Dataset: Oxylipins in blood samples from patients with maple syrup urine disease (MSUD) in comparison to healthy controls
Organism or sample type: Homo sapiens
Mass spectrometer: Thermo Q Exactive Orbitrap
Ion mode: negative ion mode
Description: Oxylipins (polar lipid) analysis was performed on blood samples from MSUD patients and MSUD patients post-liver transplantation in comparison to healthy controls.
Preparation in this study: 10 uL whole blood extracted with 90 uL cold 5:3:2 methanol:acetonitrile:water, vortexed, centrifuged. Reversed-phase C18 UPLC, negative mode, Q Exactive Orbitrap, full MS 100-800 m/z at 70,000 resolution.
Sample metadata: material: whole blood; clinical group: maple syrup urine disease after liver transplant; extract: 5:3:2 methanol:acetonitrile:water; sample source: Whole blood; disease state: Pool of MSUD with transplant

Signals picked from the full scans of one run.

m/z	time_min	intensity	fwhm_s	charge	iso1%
241.056	3.38	8.1e5	3	-	-
311.223	3.38	8.1e5	3	1	21
224.028	3.38	6.6e5	3	1	8
255.631	3.42	3.2e6	4	2	28
512.269	3.43	2.9e6	4	1	29
243.160	3.43	5.9e5	3	1	14
311.223	3.49	7.5e5	4	1	19
351.218	3.50	2.1e6	3	1	22
116.927	3.53	4.7e6	73	-	-
158.975	3.53	2.1e6	26	-	-
309.207	3.53	1.0e6	3	1	20
498.290	3.53	3.7e6	3	1	31
267.114	3.53	8.2e5	3	1	21
162.892	3.53	6.8e5	199	-	-
353.234	3.61	7.2e5	14	1	24
447.135	3.63	1.6e6	3	1	22
505.208	3.64	1.5e6	3	1	28
309.207	3.65	7.0e5	3	1	20
158.975	3.68	2.3e6	9	-	-
449.150	3.69	7.3e5	3	1	20
448.307	3.69	3.0e7	3	1	29
516.294	3.69	2.6e6	3	1	31
567.318	3.71	1.3e6	2	1	34
351.218	3.72	2.5e6	3	1	22
293.176	3.74	1.7e6	3	1	18
459.203	3.74	1.6e6	3	1	27
211.134	3.74	8.5e5	2	1	13
580.326	3.74	9.6e5	3	1	30
227.129	3.75	5.5e6	2	1	13
335.223	3.76	8.4e5	3	1	20
257.176	3.76	6.6e5	3	1	16
492.274	3.77	1.2e6	3	1	25
187.133	3.77	8.2e5	3	1	10
153.039	3.79	6.4e5	188	-	-
532.268	3.81	6.3e5	4	1	28
580.326	3.81	6.8e5	3	1	31
448.307	3.82	1.1e7	2	1	29
516.274	3.82	1.3e6	3	1	27
516.294	3.82	1.1e6	2	1	32
481.281	3.83	6.2e5	3	1	29
459.203	3.84	5.9e6	8	1	27
313.239	3.85	1.2e6	3	1	22
194.082	3.86	1.2e6	3	1	10
267.124	3.86	3.5e6	2	1	15
351.218	3.86	9.3e5	4	1	24
494.289	3.87	9.3e5	3	1	26
158.974	3.89	2.8e6	3	-	-
309.207	3.89	7.0e5	3	1	17
431.184	3.90	8.3e6	2	1	23
421.156	3.90	6.9e5	2	1	22
311.223	3.91	1.2e7	7	1	20
379.210	3.91	9.4e5	5	1	23
516.273	3.92	9.1e5	3	1	29
507.224	3.95	8.8e6	3	1	28
529.206	3.95	1.2e6	3	1	29
582.342	3.96	5.6e5	2	1	32
494.289	3.99	2.5e6	3	1	25
478.294	4.00	1.1e6	4	1	26
516.273	4.01	6.4e5	3	1	29
157.122	4.01	2.5e6	2	1	9
158.975	4.01	2.3e6	21	-	-
463.307	4.02	7.0e5	2	1	28
335.223	4.03	1.4e6	7	1	22
205.123	4.03	1.3e6	2	1	15
313.079	4.03	1.0e6	2	-	-
273.111	4.03	5.4e5	2	1	13
544.305	4.04	5.4e5	3	1	30
115.919	4.06	1.2e6	217	1	2
350.211	4.09	1.4e6	3	1	19
233.155	4.10	6.4e5	2	1	16
248.080	4.11	1.5e6	43	2	28
391.286	4.12	5.9e5	3	1	27
478.294	4.13	1.8e6	3	1	25
295.228	4.13	8.9e5	2	1	21
468.333	4.14	3.1e6	3	1	28
279.233	4.14	2.4e6	3	1	20
269.212	4.14	1.9e6	3	1	17
536.321	4.14	8.3e5	3	1	31
516.274	4.14	7.6e5	3	1	25
134.046	4.15	1.3e6	88	-	-
277.145	4.15	6.7e5	3	1	18
339.254	4.18	5.4e5	4	1	22
271.228	4.20	7.6e5	10	-	-
376.226	4.21	4.9e6	2	1	20
444.214	4.21	5.5e5	2	1	22
507.224	4.23	6.0e5	3	1	30
315.254	4.23	5.7e5	3	1	20
171.138	4.27	7.1e5	3	1	11
311.223	4.28	8.6e5	3	1	22
512.321	4.29	1.0e6	3	1	27
512.300	4.29	7.5e5	2	1	27
295.228	4.30	6.2e6	6	1	20
444.333	4.30	3.3e6	2	1	26
255.233	4.30	2.7e6	3	1	19
293.213	4.30	2.2e6	3	1	20
586.316	4.32	6.8e5	3	1	32
158.975	4.33	2.3e6	5	-	-
112.984	4.33	1.5e6	35	-	-
317.212	4.33	1.1e6	2	1	20
265.148	4.34	1.1e7	3	1	13
